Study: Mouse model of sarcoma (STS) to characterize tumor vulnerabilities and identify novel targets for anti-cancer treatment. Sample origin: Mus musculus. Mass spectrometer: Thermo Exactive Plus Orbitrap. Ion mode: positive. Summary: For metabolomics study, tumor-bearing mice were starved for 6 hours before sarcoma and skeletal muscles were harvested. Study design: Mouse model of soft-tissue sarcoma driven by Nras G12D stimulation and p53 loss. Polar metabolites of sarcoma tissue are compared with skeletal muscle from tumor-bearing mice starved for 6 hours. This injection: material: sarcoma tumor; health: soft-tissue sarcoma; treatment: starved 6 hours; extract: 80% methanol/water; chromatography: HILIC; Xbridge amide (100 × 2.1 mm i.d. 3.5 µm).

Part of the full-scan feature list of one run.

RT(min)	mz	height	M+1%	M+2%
6.63	856.583	1.1e5	53	-
6.63	84.509	9.1e4	-	-
6.63	121.078	7.5e4	-	-
6.63	132.097	7.0e4	-	-
6.63	81.618	4.5e4	-	-
6.63	127.123	3.8e4	-	-
6.63	134.027	3.6e4	-	-
6.63	79.054	2.6e4	-	-
6.63	88.112	2.6e4	-	-
6.63	208.170	2.4e4	-	-
6.63	249.061	2.3e4	-	-
6.65	131.049	2.6e5	13	-
6.65	257.074	1.9e5	-	-
6.65	245.077	1.8e5	12	-
6.65	107.049	1.1e5	-	-
6.65	132.096	1.1e5	-	-
6.65	243.053	7.0e4	-	-
6.65	130.050	4.5e4	-	-
6.65	155.045	3.8e4	-	-
6.65	264.055	3.7e4	-	-
6.65	768.552	3.4e4	69	-
6.65	788.610	3.0e4	-	-
6.65	192.066	2.9e4	-	-
6.65	102.046	2.8e4	-	-
6.65	119.073	2.6e4	-	-
6.65	232.194	2.3e4	-	-
6.65	105.070	2.3e4	-	-
6.67	166.094	1.1e5	-	-
6.67	120.085	1.0e5	-	-
6.67	195.063	2.7e4	-	-
6.67	366.187	2.6e4	-	-
6.67	270.111	2.5e4	-	-
6.69	254.136	1.8e5	12	-
6.69	166.081	1.7e5	-	-
6.69	85.029	1.2e5	-	-
6.69	233.152	1.2e5	-	-
6.69	120.077	1.1e5	-	-
6.69	209.056	1.1e5	-	-
6.69	273.049	1.1e5	-	-
6.69	210.050	8.1e4	-	-
6.69	93.070	6.9e4	-	-
6.69	209.092	5.6e4	-	-
6.69	173.081	5.3e4	-	-
6.69	211.144	5.2e4	-	-
6.69	86.093	5.0e4	-	-
6.69	872.557	4.2e4	-	-
6.69	120.087	4.0e4	-	-
6.69	88.022	3.1e4	-	-
6.69	463.302	2.9e4	-	-
6.69	795.570	2.4e4	-	-
6.69	858.591	2.3e4	-	-
6.69	121.065	2.3e4	-	-
6.71	142.035	4.6e5	-	-
6.71	169.134	8.4e4	-	-
6.71	166.098	3.8e4	-	-
6.71	179.045	2.7e4	-	-
6.71	144.139	2.4e4	-	-
6.73	237.124	3.1e4	-	-
6.75	283.033	1.6e5	9	-
6.75	132.119	4.1e4	-	-
6.75	873.560	2.3e4	-	-
6.77	203.139	1.5e5	10	-
6.77	286.115	7.5e4	-	-
6.77	546.333	6.5e4	30	-
6.77	274.274	5.1e4	-	-
6.77	578.442	3.2e4	41	-
6.77	296.145	2.9e4	-	-
6.77	335.128	2.9e4	-	-
6.79	298.097	1.7e5	13	-
6.79	176.066	1.6e5	-	-
6.79	133.099	1.2e5	-	-
6.79	140.038	1.1e5	-	-
6.79	101.107	8.4e4	-	-
6.79	798.541	7.2e4	53	-
6.79	314.092	7.2e4	-	-
6.79	141.102	5.4e4	-	-
6.79	118.069	5.2e4	-	-
6.79	87.094	4.8e4	-	-
6.79	416.261	4.7e4	-	-
6.79	432.238	4.6e4	-	-
6.79	255.119	4.0e4	-	-
6.79	154.084	3.5e4	-	-
6.79	301.143	3.2e4	-	-
6.79	342.170	3.2e4	-	-
6.79	280.130	2.9e4	-	-
6.79	182.031	2.9e4	-	-
6.79	450.245	2.5e4	-	-
6.79	204.042	2.4e4	-	-
6.79	263.139	2.2e4	-	-
6.79	288.076	2.2e4	-	-
6.81	114.128	1.9e5	8	-
6.81	87.044	6.1e4	-	-
6.81	772.528	3.8e4	-	-
6.81	160.108	3.7e4	-	-
6.81	268.141	3.1e4	-	-
6.81	192.040	3.0e4	-	-
6.81	175.072	2.7e4	-	-
6.83	132.106	1.6e5	-	-
6.83	132.086	3.0e4	-	-
6.85	322.055	3.3e5	12	6
6.85	306.081	3.2e5	10	-
6.85	111.092	2.0e5	-	-
6.85	102.103	1.1e5	-	-
6.88	284.099	5.0e5	9	-
6.88	302.197	9.4e4	-	-
6.88	166.073	9.3e4	-	-
6.88	247.094	9.0e4	-	-
6.88	125.071	5.7e4	-	-
6.88	546.489	4.7e4	41	-
6.88	359.104	4.6e4	-	-
6.88	238.094	4.2e4	-	-
6.88	199.064	3.5e4	-	-
6.88	270.060	2.6e4	-	-
6.88	221.046	2.5e4	-	-
6.88	359.125	2.4e4	-	-
6.88	204.029	2.4e4	-	-
6.88	172.097	2.4e4	-	-
6.90	230.139	4.4e5	11	-
6.90	202.119	4.2e5	9	-
6.90	175.058	2.0e5	-	-
6.90	188.055	5.8e4	22	-
6.90	211.069	5.1e4	-	-
6.90	221.004	3.1e4	-	-
6.92	114.066	4.3e5	-	-
6.92	160.046	1.1e5	-	-
6.92	189.087	5.7e4	-	-
6.92	127.098	4.3e4	-	-
6.92	465.345	3.9e4	-	-
6.92	176.023	2.4e4	-	-
6.92	96.044	2.3e4	-	-
6.94	158.013	4.6e5	-	-
6.94	244.079	4.3e5	9	-
6.94	150.113	3.0e5	8	-
6.94	132.077	1.4e5	-	-
6.94	204.087	1.3e5	-	-
6.94	111.067	4.9e4	-	-
6.94	200.086	4.4e4	-	-
6.94	86.060	3.4e4	-	-
6.94	183.113	2.8e4	-	-
6.94	241.116	2.8e4	-	-
6.94	116.118	2.8e4	-	-
6.94	286.034	2.7e4	-	-
6.94	99.531	2.3e4	-	-
6.96	219.134	2.5e5	8	-
6.96	260.053	2.3e5	10	7
6.96	84.081	2.0e5	-	-
6.96	159.028	1.7e5	-	-
6.96	232.103	1.1e5	-	-
6.96	135.044	9.5e4	19	-
6.96	236.149	8.7e4	-	-
6.96	138.055	8.4e4	-	-
6.96	186.076	7.9e4	-	-
6.96	222.097	5.9e4	-	-
6.96	144.066	5.9e4	-	-
6.96	152.071	5.7e4	-	-
6.96	205.048	5.5e4	-	-
6.96	319.154	3.3e4	-	-
6.96	200.128	2.7e4	-	-
6.96	353.192	2.2e4	-	-
6.96	252.102	2.2e4	-	-
6.98	83.086	3.6e5	-	-
6.98	230.070	1.9e5	-	-
6.98	214.093	1.5e5	-	-
6.98	175.002	9.7e4	-	-
6.98	162.076	7.6e4	-	-
6.98	248.081	6.4e4	-	-
6.98	229.086	5.6e4	-	-
6.98	154.044	4.0e4	-	-
6.98	279.134	3.7e4	-	-
6.98	271.097	2.6e4	-	-
6.98	211.076	2.2e4	-	-
7.01	101.071	2.9e5	5	-
7.01	116.986	2.5e5	-	-
7.01	150.078	8.2e4	-	-
7.01	119.019	4.7e4	-	-
7.01	236.075	3.4e4	-	-
7.01	146.093	3.2e4	-	-
7.01	155.043	3.2e4	-	-
7.01	144.039	2.8e4	-	-
7.01	102.128	2.8e4	-	-
7.01	134.996	2.5e4	-	-
7.03	262.069	4.4e5	11	7
7.03	158.118	3.9e5	8	-
7.03	114.091	3.2e5	-	-
7.03	184.064	1.6e5	-	-
7.03	152.047	1.1e5	-	-
7.03	116.107	1.1e5	-	-
7.03	206.103	9.3e4	-	-
7.03	86.099	7.2e4	-	-
7.03	262.091	6.5e4	-	-
7.03	376.223	5.9e4	-	-
7.03	122.081	5.3e4	-	-
7.03	148.097	5.2e4	-	-
7.03	236.124	4.6e4	-	-
7.03	130.159	4.5e4	-	-
7.03	267.049	4.0e4	-	-
7.03	337.148	4.0e4	-	-
7.03	278.065	4.0e4	-	-
7.03	137.065	3.9e4	-	-
7.03	98.071	3.7e4	-	-
